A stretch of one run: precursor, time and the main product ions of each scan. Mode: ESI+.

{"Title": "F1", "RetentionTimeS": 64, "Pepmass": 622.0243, "mz": [269.9455,287.9592,289.9590,311.9575,329.9663,331.9655,332.9514,351.9653,393.9760,413.9808,415.9765,455.9929,457.9896,475.9972,477.9937,540.0093,541.0143,558.0205,622.0324], "intensity": [3,1,3,1,2,3,1,3,5,3,3,4,2,4,8,16,2,6,100]}

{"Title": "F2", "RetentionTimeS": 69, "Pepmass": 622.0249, "mz": [269.9501,274.9406,287.9515,289.9538,291.9516,311.9548,331.9628,349.9692,351.9675,352.9532,353.9643,391.9817,393.9745,413.9872,415.9768,455.9922,475.9945,477.9902,540.0073,541.0114,558.0190,622.0297], "intensity": [2,2,2,3,2,2,4,1,2,2,1,1,5,2,3,7,5,8,17,3,4,100]}

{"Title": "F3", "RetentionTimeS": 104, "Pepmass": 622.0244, "mz": [245.9537,269.9501,274.9451,289.9539,292.9353,309.9601,311.9528,331.9627,351.9723,352.9593,373.9698,393.9758,413.9840,415.9796,455.9883,457.9863,475.9954,477.9917,540.0078,541.0089,558.0158,622.0294], "intensity": [1,1,1,3,1,2,1,4,1,2,1,5,2,2,4,2,4,7,18,2,6,100]}

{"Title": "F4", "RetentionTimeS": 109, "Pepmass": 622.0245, "mz": [245.9516,247.9459,269.9450,287.9596,289.9559,290.9366,329.9700,331.9594,351.9687,393.9754,394.9777,413.9798,414.9779,415.9766,455.9913,457.9884,475.9998,477.9924,540.0068,541.0149,558.0175,622.0306], "intensity": [1,1,1,1,2,2,1,2,4,6,1,4,1,3,3,2,4,6,14,3,5,100]}

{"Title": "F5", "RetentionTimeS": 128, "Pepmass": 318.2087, "mz": [110.0922,114.1121,159.1286,160.1321], "intensity": [5,20,100,11]}

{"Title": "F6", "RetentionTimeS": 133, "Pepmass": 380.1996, "mz": [112.1092,115.1063,130.0696,136.0965,147.0927,171.0943,175.1346,183.1446,195.0924,200.1667,212.1184,213.1021,227.1266,255.1199,256.1318,272.1472,273.1486,315.1875,316.1895,358.1598,375.1877,376.1889], "intensity": [8,4,16,4,9,4,5,19,5,14,5,11,25,23,4,100,25,57,8,5,39,6]}

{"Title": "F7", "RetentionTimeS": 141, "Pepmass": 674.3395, "mz": [147.0944,227.1149,233.1427,244.1422,245.1440,261.1363,268.1758,407.1985,504.2486], "intensity": [10,5,15,100,12,8,4,5,5]}

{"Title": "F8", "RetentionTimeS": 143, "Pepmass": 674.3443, "mz": [147.0949,227.1160,233.1421,244.1427,245.1446,261.1361,268.1755,407.1967,504.2490], "intensity": [6,4,14,100,12,7,5,4,6]}

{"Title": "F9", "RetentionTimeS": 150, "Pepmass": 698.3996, "mz": [143.1370,171.1264,183.1646,199.1232,211.1589,212.1608,215.1532,217.1329,218.1362,268.1765,294.1933,312.2023,313.2041,318.1748,319.1780,365.2270,381.2554,383.2370,482.2975,510.2941,528.3051,529.3107], "intensity": [5,7,27,8,38,5,7,58,6,19,17,100,15,39,6,6,4,13,8,6,19,5]}

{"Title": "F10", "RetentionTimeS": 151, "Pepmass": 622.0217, "mz": [126.0129,129.1213,155.1017,171.0936,187.1234,244.1437,269.9489,289.9574,291.9470,311.9522,331.9615,341.1931,351.9679,393.9781,413.9825,415.9790,455.9950,476.0000,477.9895,540.0083,541.0106,558.0176], "intensity": [9,9,8,13,9,16,10,12,8,12,17,14,12,24,14,15,19,21,43,100,15,31]}

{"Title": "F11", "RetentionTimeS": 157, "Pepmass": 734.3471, "mz": [129.1234,143.1008,166.1033,171.0930,187.1175,189.1031,217.1393,227.1161,230.1025,242.1274,244.1425,245.1383,246.1445,247.1259,274.1121,284.1637,341.1912,342.1915,381.1858,394.1850,414.2240,488.2519], "intensity": [10,8,14,9,9,13,8,6,6,7,47,16,7,19,8,7,100,20,6,10,6,12]}

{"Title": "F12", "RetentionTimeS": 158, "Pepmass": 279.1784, "mz": [103.0759,120.1019,121.1050,166.1045], "intensity": [21,100,17,5]}

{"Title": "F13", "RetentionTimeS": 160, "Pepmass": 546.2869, "mz": [116.0899,136.0945,143.1358,233.1420,234.1431,261.1356,262.1391,268.1726,279.1435,280.1495,376.1929], "intensity": [6,10,6,100,20,54,7,5,22,4,8]}

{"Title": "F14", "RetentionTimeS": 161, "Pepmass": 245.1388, "mz": [98.0807,103.0771,120.1018,121.1056,126.0967,137.0923,153.0835,154.0916,155.0938,172.1278,217.1475,245.1411], "intensity": [12,13,61,5,6,6,16,100,11,18,9,8]}

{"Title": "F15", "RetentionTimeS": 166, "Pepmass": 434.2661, "mz": [110.0937,120.1028,129.1224,130.0683,147.0943,216.1467,217.1497,227.1185,244.1425,245.1438,256.1764,263.1505,270.1901,297.2010,310.2173,315.2125,325.2342,341.2565,353.2270,369.2572,412.2594,428.2940], "intensity": [14,14,33,11,30,34,21,26,100,19,10,23,11,30,9,27,9,11,22,23,10,13]}

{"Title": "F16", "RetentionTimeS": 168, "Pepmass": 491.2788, "mz": [116.0945,120.1008,136.0951,183.1629,201.1378,211.1581,229.1678,230.1676,233.1436,234.1443,235.1558,236.1608,244.1479,245.1410,246.1416,261.1361,263.1491,264.1546,279.1466], "intensity": [4,5,36,7,7,12,100,13,14,3,15,4,4,26,4,6,31,8,7]}

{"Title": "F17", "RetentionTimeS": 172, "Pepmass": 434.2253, "mz": [110.0936,120.1029,129.1224,166.0824,176.1348,178.1488,207.1641,217.1481,221.1561,223.1700,226.1335,234.1376,235.1337,244.1435,245.1399,251.1600,263.1506,264.1538,289.1685,337.1614,351.2573,355.1699], "intensity": [88,21,58,15,38,8,26,12,16,13,29,15,16,22,11,18,100,12,10,12,8,13]}

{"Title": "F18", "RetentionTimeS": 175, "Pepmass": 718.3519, "mz": [120.1020,147.0947,155.1344,171.0925,203.1365,217.1476,231.1292,244.1421,245.1403,246.1402,324.1652,341.1908,342.1930,378.1916,404.1691,488.2531], "intensity": [6,4,5,3,15,4,15,60,13,3,5,100,22,4,5,7]}

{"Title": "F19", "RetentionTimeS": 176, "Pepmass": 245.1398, "mz": [98.0835,103.0767,120.1020,121.1078,153.0838,154.0914,155.0953,172.1269,173.1350,217.1476,245.1382], "intensity": [11,15,65,4,11,100,8,11,5,10,6]}

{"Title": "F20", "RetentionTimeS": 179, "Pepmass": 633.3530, "mz": [171.0927,182.0991,183.1645,211.1592,212.1608,242.1632,247.1215,292.1388,293.1264,294.1322,306.2288,310.1487,311.1560,324.2381,339.2112,340.2101,423.2281,452.2907,503.2480,520.2806,521.2802,633.3591], "intensity": [8,12,80,100,17,28,16,97,68,8,9,76,17,19,91,18,9,23,10,43,11,22]}

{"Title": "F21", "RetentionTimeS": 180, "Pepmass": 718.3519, "mz": [120.1024,155.1244,171.0929,197.1420,203.1375,217.1460,226.1349,227.1169,231.1318,244.1422,245.1388,302.1523,324.1667,341.1907,342.1953,343.1945,378.1908,488.2563], "intensity": [8,3,6,3,11,7,4,3,9,58,12,3,5,100,25,4,4,5]}

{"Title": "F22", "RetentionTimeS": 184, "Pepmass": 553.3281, "mz": [155.1329,183.1326,195.1272,200.1545,228.1471,229.1685,230.1706,263.1487,325.2002,326.2162,327.2184], "intensity": [4,3,4,25,6,100,10,3,3,79,15]}

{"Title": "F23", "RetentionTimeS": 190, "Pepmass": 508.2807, "mz": [120.1035,129.1212,136.0954,155.0999,183.1645,184.1695,217.1481,226.1665,229.1673,230.1704,233.1427,240.1833,244.1778,245.1468,249.1699,252.1461,261.1356,302.1693,326.2114,337.2315,338.2313,365.2261], "intensity": [13,9,70,37,35,8,39,11,100,16,19,10,58,15,9,25,8,7,10,48,12,25]}

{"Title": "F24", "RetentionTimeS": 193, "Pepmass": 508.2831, "mz": [120.1012,129.1218,136.0948,155.0993,183.1637,217.1469,218.1483,226.1661,229.1667,230.1690,233.1412,240.1802,244.1781,245.1466,249.1702,252.1466,261.1370,304.7014,337.2305,338.2346,365.2234,390.1859], "intensity": [11,6,51,27,17,22,6,7,100,18,13,13,39,5,13,18,11,8,43,7,20,6]}

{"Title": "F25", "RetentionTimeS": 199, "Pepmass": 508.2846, "mz": [120.1012,127.1069,136.0946,147.1313,155.0997,183.1647,217.1479,218.1534,226.1685,233.1423,240.1818,244.1785,245.1536,252.1462,261.1355,304.7029,337.2312,338.2339,365.2256,366.2282,399.2107,484.2966], "intensity": [21,9,53,19,56,39,60,8,18,27,22,93,16,36,23,14,100,23,53,9,8,13]}

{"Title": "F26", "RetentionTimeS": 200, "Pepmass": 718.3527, "mz": [147.0931,155.1309,187.1205,203.1372,217.1457,231.1286,244.1422,245.1418,341.1907,342.1923,378.1884,488.2493], "intensity": [4,4,3,10,4,15,46,12,100,21,6,7]}

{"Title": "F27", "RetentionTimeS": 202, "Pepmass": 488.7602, "mz": [115.1086,120.1023,129.1229,136.0931,169.1490,197.1444,226.1673,229.1620,245.1385,261.1360,263.1506,264.1539,274.1673,279.1828,292.1700,302.1616,320.1718,326.1808,371.2192,389.2232,390.2283,417.2117], "intensity": [8,8,36,14,29,18,38,13,8,14,100,12,15,14,9,13,18,26,10,38,11,9]}

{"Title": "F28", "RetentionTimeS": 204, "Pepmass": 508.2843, "mz": [120.1020,136.0952,147.1325,155.0994,183.1649,217.1464,218.1513,226.1665,229.1663,233.1414,240.1811,244.1776,245.1509,252.1451,261.1349,304.7007,337.2303,338.2335,365.2255,366.2300,399.2072,484.2932], "intensity": [22,45,8,50,40,56,9,22,9,28,20,100,16,43,28,16,90,18,47,9,7,13]}

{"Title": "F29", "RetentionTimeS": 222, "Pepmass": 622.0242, "mz": [120.1015,143.1035,171.0930,189.1022,205.1093,233.1754,261.1685,279.1793,290.1620,318.1584,319.1631,331.9641,393.9764,413.9767,415.9810,449.2435,455.9923,475.9955,477.9922,540.0078,558.0166,622.0297], "intensity": [6,4,8,3,2,5,2,9,3,14,3,2,3,4,3,8,2,4,8,15,4,100]}

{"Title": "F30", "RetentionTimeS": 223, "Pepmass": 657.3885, "mz": [120.1046,171.1661,195.1266,197.1434,199.1581,217.1467,226.1642,227.1152,263.1508,264.1514,296.2043,360.1969,361.2016,459.2613], "intensity": [3,8,4,4,14,3,9,6,56,10,4,100,20,4]}

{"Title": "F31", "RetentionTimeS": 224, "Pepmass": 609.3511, "mz": [183.1646,211.1612,217.1497,226.1652,231.1855,238.1329,263.1536,266.1253,267.1288,351.2104,352.2117,379.2009,380.2103,450.2719], "intensity": [25,4,4,4,4,4,6,60,9,100,19,23,6,5]}

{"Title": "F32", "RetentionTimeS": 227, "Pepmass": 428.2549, "mz": [153.1216,169.1498,171.1310,181.1166,197.1429,199.1233,200.1275,236.1498,263.1513,264.1532,270.1953,280.1765,296.2057,297.2079,298.1863,299.1891,360.1960,369.2569,379.2440,395.2697,397.2497,398.2505], "intensity": [5,37,29,6,48,53,6,8,47,11,6,24,41,7,100,17,7,15,7,8,48,12]}

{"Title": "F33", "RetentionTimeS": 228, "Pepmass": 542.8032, "mz": [119.1024,169.1483,171.1326,195.1016,197.1428,198.1449,199.1260,212.1165,213.1044,230.1267,263.1498,264.1515,280.1761,296.2067,298.1876,313.1584,331.1671,360.1984,361.2019,379.2412,395.2665,397.2494], "intensity": [5,19,4,4,25,5,8,5,5,26,100,17,6,24,12,5,12,57,11,4,4,7]}

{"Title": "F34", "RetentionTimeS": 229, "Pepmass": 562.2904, "mz": [120.1007,129.1229,136.0949,169.1510,181.1135,197.1414,209.1044,217.1467,226.1677,227.1645,245.1382,263.1500,264.1536,274.1617,303.1836,326.1788,355.2141,360.1963,373.2300,389.2216,466.2359,536.2870], "intensity": [28,13,10,13,8,10,8,16,32,7,11,100,18,7,11,18,9,7,14,13,7,20]}

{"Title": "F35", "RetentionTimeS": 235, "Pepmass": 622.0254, "mz": [120.1011,143.1027,171.0956,263.1439,269.9438,279.1775,287.9600,289.9531,318.1629,331.9613,393.9758,395.9690,413.9814,415.9761,449.2369,455.9907,475.9943,477.9898,540.0062,541.0046,558.0180,622.0289], "intensity": [3,2,4,2,3,2,1,2,2,3,4,2,3,2,2,3,5,8,16,2,5,100]}

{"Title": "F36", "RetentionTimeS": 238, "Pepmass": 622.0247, "mz": [120.1019,171.0953,269.9482,274.9505,279.1768,287.9563,289.9554,318.1564,331.9621,333.9590,351.9684,393.9767,413.9818,415.9777,449.2466,455.9900,475.9975,477.9903,540.0063,541.0099,558.0145,622.0297], "intensity": [2,2,3,2,3,3,2,2,3,2,3,6,3,2,2,4,4,5,14,2,5,100]}

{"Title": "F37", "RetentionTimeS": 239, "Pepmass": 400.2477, "mz": [112.1073,120.0994,127.1085,142.1163,154.1141,155.0980,169.1276,183.1645,186.1515,197.1194,214.1435,215.1440,217.1472,221.1225,249.1167,274.1646,310.2083,311.1935], "intensity": [21,17,12,12,12,26,66,29,24,56,100,12,25,10,14,11,14,27]}

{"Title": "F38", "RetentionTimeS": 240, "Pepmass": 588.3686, "mz": [120.1031,183.1647,184.1685,199.1949,211.1575,212.1605,217.1467,218.1502,227.1880,231.1833,245.1407,246.1428,263.1507,324.2351,330.2273,340.2055,358.2198,359.2195,441.3121,443.3058,471.2968,588.3754], "intensity": [20,55,5,9,65,8,66,11,11,19,100,20,16,28,4,7,40,10,12,9,13,5]}

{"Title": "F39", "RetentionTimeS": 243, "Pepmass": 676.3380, "mz": [104.0740,120.1009,129.1215,136.0929,166.1038,169.1495,181.1115,201.1187,209.1092,217.1468,226.1697,229.1170,245.1400,263.1501,264.1514,326.1789,358.1678,374.1774,376.1750,377.1809,389.2246,417.2242], "intensity": [6,9,6,4,6,8,7,7,6,12,19,8,9,100,9,9,5,4,11,4,9,5]}

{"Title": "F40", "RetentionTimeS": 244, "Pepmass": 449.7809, "mz": [112.1082,118.1069,120.1007,142.1146,155.1012,157.1250,169.1255,183.1635,186.1514,197.1175,214.1440,217.1463,231.1827,294.1658,311.1906,413.2346,414.2356,430.2606,431.2642,432.2636,441.2280,442.2354], "intensity": [15,4,4,5,9,7,25,13,6,23,31,9,7,6,13,27,8,100,25,4,14,4]}

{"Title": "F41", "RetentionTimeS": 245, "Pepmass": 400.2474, "mz": [120.1005,155.1008,169.1276,197.1174,214.1445,217.1457,221.1166,249.1123,311.1890], "intensity": [27,37,66,72,100,36,35,49,73]}

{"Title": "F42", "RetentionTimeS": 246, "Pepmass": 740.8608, "mz": [129.1219,166.1057,185.1085,217.1465,218.1501,226.1665,229.1670,233.1080,245.1410,261.1046,263.1499,264.1541,326.1817,358.1541,360.2004,389.2211,392.1811,470.2772,489.2383,588.3014,633.3414,714.3767], "intensity": [5,7,11,26,7,29,5,18,12,9,100,19,8,5,11,10,4,6,5,4,5,9]}

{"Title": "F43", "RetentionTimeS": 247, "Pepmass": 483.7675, "mz": [140.0891,169.1504,170.1527,197.1437,198.1482,263.1497,264.1510,266.1254,268.2155,292.1410,294.1896,296.2066,297.2086,310.1504,360.1995,361.2030,367.2759,381.2183,393.2556,395.2693,396.2719,409.2140], "intensity": [16,69,6,56,7,100,24,8,7,15,14,86,16,25,35,9,12,25,18,28,7,25]}

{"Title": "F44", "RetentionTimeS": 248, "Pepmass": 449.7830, "mz": [112.1088,127.1085,142.1164,155.1001,156.1127,157.1259,169.1254,183.1642,186.1512,197.1179,214.1440,216.1465,217.1478,231.1841,311.1928,371.2164,413.2343,414.2364,430.2612,431.2627,432.2651,441.2283], "intensity": [10,4,9,9,5,8,22,10,5,19,26,4,8,8,9,4,28,9,100,25,4,12]}

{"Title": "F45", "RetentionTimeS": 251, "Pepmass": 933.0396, "mz": [263.1497,360.1983,361.2032,381.2188,409.2131,459.2627,480.2811,508.2795,509.2808,607.3479,898.5530,899.5544], "intensity": [11,100,20,4,8,4,4,13,4,5,12,8]}

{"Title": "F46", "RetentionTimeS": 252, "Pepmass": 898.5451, "mz": [112.1089,155.0991,157.1267,169.1243,183.1637,197.1180,211.1575,214.1411,217.1465,227.1929,231.1853,245.1380,294.1722,324.2389,399.2100,413.2337,430.2584,458.2546,623.3643,799.4822,881.5317,898.5524], "intensity": [5,4,6,13,11,14,15,3,3,3,5,5,3,4,3,10,5,5,3,6,6,100]}

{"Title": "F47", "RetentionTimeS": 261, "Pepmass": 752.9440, "mz": [183.1632,195.1261,197.1416,211.1582,263.1497,264.1529,308.2011,360.1979,361.2015,362.2035,409.2452,620.3363,638.3490,650.3849,751.4421], "intensity": [5,3,3,4,63,13,3,100,24,3,4,4,5,3,4]}

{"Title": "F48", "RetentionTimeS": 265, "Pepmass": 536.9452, "mz": [120.1020,129.1233,136.0957,169.1504,181.1441,197.1439,213.1355,215.1340,217.1463,226.1685,240.1483,241.1369,245.1409,258.1576,261.1296,263.1516,264.1560,326.1804,355.2062,371.1926,376.1760,389.2024], "intensity": [16,27,28,30,10,11,14,11,31,51,28,10,17,15,10,100,18,15,10,15,11,19]}

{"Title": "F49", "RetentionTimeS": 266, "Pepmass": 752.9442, "mz": [183.1652,197.1422,263.1504,264.1517,308.2107,360.1985,361.2020,362.2097,409.2515,537.3055,638.3503], "intensity": [4,4,62,12,5,100,24,5,5,6,6]}

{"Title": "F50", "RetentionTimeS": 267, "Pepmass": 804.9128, "mz": [129.1211,166.1053,209.1058,215.1354,217.1460,226.1667,240.1474,263.1522,264.1546,326.1793,371.1816,372.1655,374.1806,389.1918,392.1891,588.3120,633.3225], "intensity": [10,7,6,5,7,21,8,100,11,10,6,8,10,16,5,6,5]}

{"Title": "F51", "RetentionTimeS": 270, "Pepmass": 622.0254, "mz": [247.9401,267.9529,269.9474,287.9589,289.9530,311.9574,329.9627,331.9621,351.9678,353.9630,373.9713,393.9742,395.9690,413.9808,415.9737,455.9896,475.9925,477.9945,540.0067,541.0107,558.0154,622.0288], "intensity": [2,2,2,2,3,2,2,4,2,2,2,4,2,5,2,4,5,7,17,2,6,100]}

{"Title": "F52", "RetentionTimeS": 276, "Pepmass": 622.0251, "mz": [186.9825,269.9499,287.9575,289.9560,291.9483,329.9673,331.9616,333.9563,351.9676,393.9796,413.9796,415.9776,455.9901,475.9927,477.9873,540.0056,541.0024,558.0191,622.0305], "intensity": [2,2,1,2,1,2,3,2,2,5,4,2,4,5,7,14,2,6,100]}

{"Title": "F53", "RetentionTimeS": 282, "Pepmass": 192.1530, "mz": [91.0775,92.0797,118.0862,119.0705,120.0732,192.1523], "intensity": [63,7,10,100,6,10]}

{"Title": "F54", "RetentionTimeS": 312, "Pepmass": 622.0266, "mz": [267.9506,274.9415,287.9542,289.9553,290.9358,311.9561,331.9624,351.9706,373.9658,393.9732,395.9728,413.9771,415.9771,455.9915,475.9928,477.9922,540.0050,541.0096,558.0182,622.0269], "intensity": [2,1,2,2,1,1,3,4,2,5,1,3,5,5,6,7,16,3,6,100]}

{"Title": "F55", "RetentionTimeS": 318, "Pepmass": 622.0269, "mz": [186.9798,246.9306,269.9473,287.9594,289.9500,291.9450,331.9600,351.9642,373.9692,391.9751,393.9726,413.9782,415.9797,455.9912,457.9864,475.9951,477.9848,540.0057,541.0062,558.0127,559.0247,622.0270], "intensity": [2,1,2,1,2,1,4,3,1,1,5,2,3,3,2,4,6,17,2,5,2,100]}

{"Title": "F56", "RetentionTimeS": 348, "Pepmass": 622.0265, "mz": [245.9526,247.9422,269.9431,274.9457,287.9567,289.9510,290.9341,331.9601,351.9656,393.9751,413.9780,415.9757,455.9890,475.9995,477.9905,478.9891,540.0074,541.0021,558.0134,622.0298], "intensity": [2,1,2,1,1,1,2,4,2,4,3,3,3,4,6,2,17,2,5,100]}

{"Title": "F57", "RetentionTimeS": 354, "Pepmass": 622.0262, "mz": [269.9479,274.9450,285.9579,289.9496,290.9324,329.9670,331.9601,333.9584,351.9737,391.9774,393.9759,413.9770,415.9721,455.9910,457.9877,475.9959,477.9921,540.0051,541.0068,558.0164,622.0291], "intensity": [2,2,1,4,2,2,3,1,2,2,7,4,3,4,1,4,7,19,2,5,100]}

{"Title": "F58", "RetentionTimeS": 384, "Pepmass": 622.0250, "mz": [247.9411,289.9486,290.9405,331.9594,351.9694,393.9763,413.9813,415.9800,455.9873,475.9943,477.9899,540.0076,541.0067,558.0149,622.0294], "intensity": [2,3,2,4,3,4,4,3,4,4,11,17,2,8,100]}

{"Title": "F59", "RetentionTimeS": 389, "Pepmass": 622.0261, "mz": [269.9514,287.9571,288.9418,289.9489,331.9572,351.9674,373.9694,393.9782,413.9808,415.9815,455.9875,475.9931,477.9881,540.0072,541.0068,558.0178,622.0285], "intensity": [2,2,2,2,4,3,2,4,3,3,3,5,7,17,2,6,100]}

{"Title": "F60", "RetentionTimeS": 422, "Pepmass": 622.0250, "mz": [269.9499,289.9511,290.9409,331.9626,333.9513,351.9644,391.9752,393.9765,413.9763,415.9848,416.9748,455.9886,475.9915,477.9941,540.0097,541.0129,558.0144,622.0297], "intensity": [2,3,2,4,2,3,3,5,4,3,2,4,6,5,16,3,4,100]}

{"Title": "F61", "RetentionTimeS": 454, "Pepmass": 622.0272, "mz": [126.0105,229.9353,269.9456,274.9448,287.9571,289.9518,290.9330,291.9399,309.9615,331.9626,351.9650,393.9767,413.9785,415.9759,455.9911,457.9807,475.9938,477.9875,540.0036,541.0040,558.0135,622.0272], "intensity": [2,1,3,1,3,2,2,3,2,5,3,5,3,3,4,2,5,6,18,3,7,100]}

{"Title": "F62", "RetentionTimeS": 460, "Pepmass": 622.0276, "mz": [274.9449,289.9565,290.9392,331.9599,332.9486,351.9700,393.9737,413.9830,415.9794,455.9951,475.9977,477.9911,540.0094,558.0155,622.0302], "intensity": [3,2,2,4,2,4,6,3,2,3,5,7,16,6,100]}

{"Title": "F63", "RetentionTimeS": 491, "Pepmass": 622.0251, "mz": [269.9478,274.9436,351.9664,393.9750,413.9789,415.9731,455.9906,475.9987,477.9862,540.0079,558.0197,619.4395,620.4415,622.0294], "intensity": [3,3,3,7,3,5,3,4,8,20,7,94,38,100]}

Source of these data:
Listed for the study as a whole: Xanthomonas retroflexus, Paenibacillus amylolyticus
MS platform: microTOF LC
This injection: time: 48 h; medium: 50% tryptic soy agar; extract: pooled methanol, butanol and ethyl acetate
Study: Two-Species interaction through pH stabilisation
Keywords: Metabolomics, Bacteria
Repository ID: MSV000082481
